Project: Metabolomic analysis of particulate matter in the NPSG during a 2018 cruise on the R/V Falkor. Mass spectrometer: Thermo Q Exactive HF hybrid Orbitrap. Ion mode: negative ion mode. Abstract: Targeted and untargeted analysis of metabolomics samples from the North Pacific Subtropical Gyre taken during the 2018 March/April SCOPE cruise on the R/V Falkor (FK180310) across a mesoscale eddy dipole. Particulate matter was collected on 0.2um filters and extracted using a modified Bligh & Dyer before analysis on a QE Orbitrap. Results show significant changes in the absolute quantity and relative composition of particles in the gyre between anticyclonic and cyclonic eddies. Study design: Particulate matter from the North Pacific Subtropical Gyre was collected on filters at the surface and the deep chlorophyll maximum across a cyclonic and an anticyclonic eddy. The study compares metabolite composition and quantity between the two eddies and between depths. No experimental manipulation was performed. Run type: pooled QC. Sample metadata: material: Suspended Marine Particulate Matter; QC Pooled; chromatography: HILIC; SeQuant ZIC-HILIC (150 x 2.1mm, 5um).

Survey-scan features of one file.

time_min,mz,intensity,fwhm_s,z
21.47,640.781,9.1e5,8,1
21.47,128.979,9.0e5,25,-
21.47,81.045,8.9e5,4,-
21.47,121.051,8.8e5,7,-
21.47,655.288,8.7e5,26,2
21.47,110.035,8.5e5,8,-
21.47,131.035,8.3e5,7,-
21.47,125.035,8.1e5,8,-
21.47,120.056,8.0e5,17,-
21.47,175.062,7.9e5,4,-
21.47,60.983,7.9e5,8,-
21.47,98.024,7.9e5,4,-
21.47,111.019,7.4e5,10,-
21.48,228.932,1.1e8,49,1
21.48,334.896,8.1e7,43,1
21.48,100.984,3.1e7,41,-
21.48,144.974,1.9e7,29,1
21.48,824.726,1.6e7,29,-
21.48,166.957,1.6e7,56,1
21.48,140.977,6.4e6,48,-
21.48,738.758,6.4e6,23,1
21.48,314.900,5.4e6,40,-
21.48,771.744,4.9e6,26,1
21.48,272.922,4.3e6,49,-
21.48,526.828,4.2e6,24,-
21.48,654.787,4.1e6,27,1
21.48,256.927,3.6e6,49,-
21.48,683.440,2.3e6,21,-
21.48,408.855,2.2e6,8,-
21.48,271.938,2.1e6,13,-
21.48,754.083,2.0e6,17,-
21.48,696.775,2.0e6,24,-
21.48,311.930,1.8e6,11,-
21.48,590.816,1.7e6,22,-
21.48,732.093,1.6e6,23,-
21.48,719.765,1.5e6,24,-
21.48,620.785,1.3e6,5,-
21.48,789.405,1.2e6,21,-
21.48,204.913,1.0e6,9,-
21.48,377.902,1.0e6,11,-
21.48,746.751,9.6e5,12,-
21.48,673.766,9.0e5,9,-
21.48,693.763,8.1e5,7,-
21.48,646.791,7.3e5,8,-
21.48,860.047,7.0e5,9,-
21.50,268.925,3.6e7,44,1
21.50,184.967,7.3e6,51,-
21.50,312.914,6.9e6,41,-
21.50,206.949,6.1e6,43,-
21.50,375.869,1.6e6,8,-
21.50,350.870,1.5e6,9,-
21.50,310.878,1.5e6,10,-
21.50,205.965,1.4e6,17,-
21.50,164.963,1.3e6,49,-
21.50,100.000,1.2e6,25,-
21.50,508.837,9.4e5,5,-
21.50,522.807,9.0e5,9,-
21.50,230.947,7.7e5,43,-
21.50,663.807,7.2e5,13,-
21.50,567.802,7.0e5,9,-
